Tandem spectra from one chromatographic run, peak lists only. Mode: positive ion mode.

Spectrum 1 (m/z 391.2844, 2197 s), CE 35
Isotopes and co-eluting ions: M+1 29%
149.1010 100
278.9553 35
167.0627 28
373.0900 15
260.1877 12
299.1538 8
345.9631 6
260.8631 5
382.3371 5
328.0221 4
120.8974 3
374.1406 3
122.9739 3
349.7100 3

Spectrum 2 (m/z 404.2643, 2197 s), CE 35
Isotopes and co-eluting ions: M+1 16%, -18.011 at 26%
341.1774 100
359.2607 26
386.1219 18
241.0376 8
325.2729 8
386.9875 7
395.7137 7
395.0490 5
367.9392 5
323.3937 5
169.0561 4
322.7209 4
179.1336 4
391.0199 4

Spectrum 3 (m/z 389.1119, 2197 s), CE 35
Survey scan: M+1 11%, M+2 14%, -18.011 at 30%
296.9680 100
342.9936 30
325.0620 24
371.1630 23
166.9919 16
149.0713 10
223.1824 8
370.1073 8
312.9685 7
344.1057 6
307.1274 5
325.8885 5
283.1503 4
357.3199 3

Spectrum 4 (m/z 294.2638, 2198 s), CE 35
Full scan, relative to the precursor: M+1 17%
249.0693 100
277.1731 11
250.0984 10
275.1714 7
235.1960 3

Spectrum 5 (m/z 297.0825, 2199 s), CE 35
281.1018 100
279.1070 7

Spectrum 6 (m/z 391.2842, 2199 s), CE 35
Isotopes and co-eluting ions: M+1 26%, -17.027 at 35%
149.0316 100
279.0773 49
167.0793 20
299.0365 13
373.0849 11
296.9695 4
346.2086 3
267.9601 3
259.1531 3
356.6621 3
297.9924 2

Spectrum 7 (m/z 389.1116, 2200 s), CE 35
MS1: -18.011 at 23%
296.9436 100
371.0240 46
325.0147 24
342.9142 22
326.0230 17
166.8986 13
344.1057 13
148.9873 12
353.1723 9
307.2085 7
223.1745 4
195.0786 4
308.2512 3
284.2376 3

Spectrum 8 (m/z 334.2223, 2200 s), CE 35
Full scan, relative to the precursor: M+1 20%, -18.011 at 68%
289.1608 100
315.9573 93
271.0532 80
325.6839 36
112.9907 35
111.0978 31
293.2408 29
316.7211 27
314.2653 19
156.9862 19
270.1758 18
97.1098 16
328.9316 16
171.1793 15

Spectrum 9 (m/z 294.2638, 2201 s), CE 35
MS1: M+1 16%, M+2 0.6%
249.0977 100
250.1089 10
277.2307 6
275.2586 4

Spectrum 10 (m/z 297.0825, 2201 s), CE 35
281.1003 100
279.1972 10

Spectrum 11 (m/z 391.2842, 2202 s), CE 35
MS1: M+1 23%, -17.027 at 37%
149.1229 100
279.0835 32
166.9802 25
299.0393 11
373.2957 11
260.7355 10
355.1416 6
298.2224 6
259.9945 5
349.9495 3
346.0137 3
327.3164 3
297.0636 2
328.2215 2

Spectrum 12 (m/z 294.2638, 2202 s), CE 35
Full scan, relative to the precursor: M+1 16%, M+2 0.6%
250.0781 100
277.2831 66
249.0511 28
259.1581 10
237.2049 5
235.1010 5
254.9714 4
217.2770 3
181.2128 3
193.1903 3
219.2774 2
151.1547 2
123.1563 2

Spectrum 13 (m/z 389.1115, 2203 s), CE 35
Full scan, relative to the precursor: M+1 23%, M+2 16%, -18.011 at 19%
297.0188 100
371.1837 50
342.9576 26
344.1017 25
325.2635 19
149.1016 18
326.2682 13
222.9194 10
372.2487 10
137.0996 9
347.9401 9
225.1964 9
281.1493 8
330.9886 8

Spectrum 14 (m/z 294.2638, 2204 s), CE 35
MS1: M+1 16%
249.0753 100
250.1360 7
277.2059 5
275.1271 3

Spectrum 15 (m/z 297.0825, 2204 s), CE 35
281.0776 100
279.1707 9

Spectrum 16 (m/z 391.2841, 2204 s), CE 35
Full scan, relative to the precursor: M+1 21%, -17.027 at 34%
149.1164 100
278.8557 34
167.0656 28
299.0627 14
260.7225 12
260.0081 11
373.4427 7
296.9406 7
327.8885 6
258.8908 5
374.4385 4
372.3764 3
201.1975 3
333.2574 2

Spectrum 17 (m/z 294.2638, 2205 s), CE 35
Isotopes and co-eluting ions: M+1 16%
250.2132 100
277.1584 58
259.1455 10
237.1703 7
254.1063 4
123.0979 4
241.2450 4
235.2943 3
137.1165 3
278.9349 3
267.2630 2
169.0199 2
197.1499 2
95.1171 2

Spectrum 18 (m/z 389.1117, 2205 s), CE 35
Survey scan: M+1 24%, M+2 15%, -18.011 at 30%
296.9483 100
371.2944 24
342.8918 14
149.0859 13
326.2153 10
370.3397 8
325.1126 7
223.1111 7
347.8938 6
357.1709 5
166.9496 5
380.8599 5
307.1217 5
255.0332 4

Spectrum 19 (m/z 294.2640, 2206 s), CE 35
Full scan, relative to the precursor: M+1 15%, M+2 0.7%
249.0483 100
250.1527 8
277.3243 3
275.1577 2

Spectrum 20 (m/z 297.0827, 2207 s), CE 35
281.0892 100
279.3084 8

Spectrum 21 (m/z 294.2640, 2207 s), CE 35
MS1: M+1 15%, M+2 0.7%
250.1194 100
277.2600 42
249.1502 29
259.2056 6
237.0584 4
253.9740 3
235.1731 3
123.0146 3
219.2413 2

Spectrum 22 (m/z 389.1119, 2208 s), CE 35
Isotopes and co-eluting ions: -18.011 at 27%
296.9670 100
325.0737 21
370.8130 19
342.9944 19
149.1015 12
326.0596 11
353.2948 10
370.1388 9
347.9275 9
166.8510 9
307.1375 8
222.9812 8
372.2249 5
344.0609 5

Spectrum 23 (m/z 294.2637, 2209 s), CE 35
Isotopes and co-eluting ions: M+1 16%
249.0326 100
250.1582 11
277.2501 4
275.1802 2

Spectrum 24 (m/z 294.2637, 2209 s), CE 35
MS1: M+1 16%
250.1977 100
277.3113 68
237.2078 8
235.2592 7
254.8295 4
175.0558 4
122.9923 3
169.2165 3
241.1178 2
279.0621 2

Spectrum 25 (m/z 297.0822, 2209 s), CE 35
281.0757 100

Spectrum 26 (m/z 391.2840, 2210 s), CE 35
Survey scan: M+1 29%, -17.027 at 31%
149.0725 100
278.9673 33
167.0824 21
298.8628 15
373.0855 11
370.3412 8
327.8438 8
345.2455 4
297.9044 3
381.8565 3
348.0367 3
297.1417 3
228.2232 3
258.7750 3

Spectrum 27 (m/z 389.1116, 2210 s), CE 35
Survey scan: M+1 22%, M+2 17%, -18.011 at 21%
296.8723 100
371.0700 32
324.9890 17
343.1728 13
149.0019 12
166.9929 11
379.9418 9
348.0276 9
307.2639 8
344.0533 6
326.2495 5
347.4008 5
135.0547 5
357.0671 4

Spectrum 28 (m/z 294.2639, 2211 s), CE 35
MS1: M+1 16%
249.0858 100
250.1344 6
275.2068 2
277.3139 2

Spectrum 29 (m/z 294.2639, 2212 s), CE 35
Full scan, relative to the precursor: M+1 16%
250.0984 100
277.1694 56
249.2114 25
259.2974 7
253.9728 7
237.0185 4
255.0504 3
235.2504 3
123.1463 3
197.2105 3

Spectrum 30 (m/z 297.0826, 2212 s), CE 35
281.0648 100
279.2793 9

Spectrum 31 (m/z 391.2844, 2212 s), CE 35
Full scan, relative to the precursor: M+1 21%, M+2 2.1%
149.1058 100
279.0134 26
167.0545 19
260.1544 12
298.8532 11
373.0667 8
261.0037 6
328.0704 5
349.7112 3
345.8708 2
297.2908 2
368.1784 2

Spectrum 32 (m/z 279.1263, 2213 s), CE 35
235.0119 100
193.0276 73
221.0679 47
263.2080 39
261.1034 32
205.0152 22
207.1627 21
252.9902 21
209.0452 11
149.1030 11
201.1659 11
243.1152 8
237.0825 8
167.0188 7

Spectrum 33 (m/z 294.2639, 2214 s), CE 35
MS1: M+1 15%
249.0975 100
250.0575 9
277.2921 5
275.1816 4
276.3218 3

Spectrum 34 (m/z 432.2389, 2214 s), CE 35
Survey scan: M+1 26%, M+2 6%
387.0909 100
369.2494 11
281.2355 8
267.1219 4
263.0910 3
414.1790 2

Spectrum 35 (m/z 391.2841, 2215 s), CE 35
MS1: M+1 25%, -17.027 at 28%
149.0699 100
278.9009 36
167.0446 30
260.7396 15
299.0371 10
259.8372 7
346.1224 6
372.9671 6
349.7786 5
328.0374 5
370.3599 4
355.2221 4
298.1734 4
345.2303 3

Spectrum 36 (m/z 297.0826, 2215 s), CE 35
281.1030 100
279.2278 8

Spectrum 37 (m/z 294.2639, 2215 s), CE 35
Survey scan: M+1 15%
277.2706 100
250.1671 99
259.2407 20
253.8941 8
219.2213 6
171.2009 6
95.1141 4
183.1882 4
166.9709 4
165.0740 4
159.1514 3
181.1321 3
215.1402 3
135.0297 3

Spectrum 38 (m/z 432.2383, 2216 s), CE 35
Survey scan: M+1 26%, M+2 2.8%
387.0585 100
388.1728 15
281.0323 9
369.2487 7
267.0031 6
263.0255 3
265.2155 2

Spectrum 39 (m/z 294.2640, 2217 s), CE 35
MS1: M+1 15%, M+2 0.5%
249.0241 100

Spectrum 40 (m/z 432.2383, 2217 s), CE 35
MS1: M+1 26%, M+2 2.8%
388.1540 100
387.3359 30
370.2809 8
281.1597 6
282.1783 4
267.0521 4
268.2680 4
415.3028 2

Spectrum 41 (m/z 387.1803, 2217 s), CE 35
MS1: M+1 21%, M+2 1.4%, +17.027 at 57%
281.1364 100
263.0080 52
126.9839 36
265.2163 28
369.1672 24
119.0722 21
233.1439 14
145.1224 12
245.0750 8
137.1119 7
203.1007 7
341.0647 4
223.2534 4
342.2592 3

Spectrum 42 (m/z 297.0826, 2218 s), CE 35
281.1305 100
279.2752 8

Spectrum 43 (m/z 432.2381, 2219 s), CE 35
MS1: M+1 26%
387.0785 100
388.1493 15
281.1079 9
369.1572 8
267.0501 5
263.1236 3

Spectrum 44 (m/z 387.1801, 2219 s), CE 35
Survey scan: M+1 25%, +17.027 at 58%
281.0508 100
262.9873 53
127.1053 35
265.1535 29
119.0853 20
369.1641 17
232.9946 16
145.0592 14
245.1154 12
137.1003 8
203.1858 5
223.1620 3
341.0558 3

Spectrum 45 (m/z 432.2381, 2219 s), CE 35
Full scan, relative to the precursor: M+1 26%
388.1181 100
387.2260 25
370.2193 7
281.1904 7
282.0721 6
267.1630 4
268.2028 4

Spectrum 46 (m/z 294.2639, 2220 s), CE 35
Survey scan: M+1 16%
249.0507 100

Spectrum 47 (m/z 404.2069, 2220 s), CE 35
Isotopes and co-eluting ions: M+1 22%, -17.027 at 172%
387.2210 100
341.2898 4

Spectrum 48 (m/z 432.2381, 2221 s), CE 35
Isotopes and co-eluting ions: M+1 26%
387.0877 100
388.0564 18
281.0836 7
369.2371 6
266.9562 4
263.0964 3

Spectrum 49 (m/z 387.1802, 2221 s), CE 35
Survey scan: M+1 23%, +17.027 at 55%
281.0686 100
263.0864 52
127.1139 34
265.0949 29
119.1129 25
369.2576 21
233.0614 17
145.0533 14
245.1126 11
137.0316 8
203.1510 5
223.1752 3
341.0854 2

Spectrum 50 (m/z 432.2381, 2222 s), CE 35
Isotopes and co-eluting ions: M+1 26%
388.1339 100
387.0785 27
370.2827 6
281.0408 6
282.2079 6
268.1285 3
267.1628 3
369.2799 3

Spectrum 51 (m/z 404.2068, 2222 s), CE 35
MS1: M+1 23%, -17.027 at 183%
387.0169 100
341.0724 4

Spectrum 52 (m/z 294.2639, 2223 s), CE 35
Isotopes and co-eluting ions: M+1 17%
249.0878 100
173.1506 2

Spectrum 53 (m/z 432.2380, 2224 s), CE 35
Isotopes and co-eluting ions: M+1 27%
387.0916 100
388.1770 15
281.0321 8
369.1543 7
267.0224 4
263.1889 3

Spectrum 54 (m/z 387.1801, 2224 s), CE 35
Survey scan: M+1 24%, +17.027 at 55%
281.1083 100
262.9719 43
265.1588 33
127.1022 33
119.0131 22
369.2040 16
233.1638 13
137.1209 10
145.0469 10
245.1745 10
203.0038 5
185.1957 3
223.1656 2
323.1561 2

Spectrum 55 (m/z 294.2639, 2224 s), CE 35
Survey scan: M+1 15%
249.0463 100
173.0974 2

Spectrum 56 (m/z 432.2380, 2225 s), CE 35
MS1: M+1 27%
388.0985 100
387.0938 25
282.1505 6
370.3086 6
281.0512 5
268.1059 2
267.0447 2

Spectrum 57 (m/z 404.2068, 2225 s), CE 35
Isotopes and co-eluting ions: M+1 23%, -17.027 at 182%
387.0791 100
386.4076 18
341.1769 4
358.9916 2

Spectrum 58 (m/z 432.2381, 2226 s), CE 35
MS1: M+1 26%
387.1352 100
388.1773 17
281.0868 9
369.0126 6
266.9717 5
263.1111 3
370.0929 2

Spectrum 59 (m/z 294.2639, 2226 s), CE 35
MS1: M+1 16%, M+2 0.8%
249.0477 100
173.1528 3

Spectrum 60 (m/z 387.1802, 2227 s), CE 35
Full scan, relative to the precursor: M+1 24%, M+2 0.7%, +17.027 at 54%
281.1782 100
263.0692 48
127.0698 33
265.2055 32
119.0896 22
369.0775 21
233.0656 15
245.1538 10
145.0765 9
137.1113 8
341.1653 5
202.9690 4
223.2314 3
322.9837 3

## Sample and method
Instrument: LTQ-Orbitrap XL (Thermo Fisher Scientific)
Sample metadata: blank injection
Data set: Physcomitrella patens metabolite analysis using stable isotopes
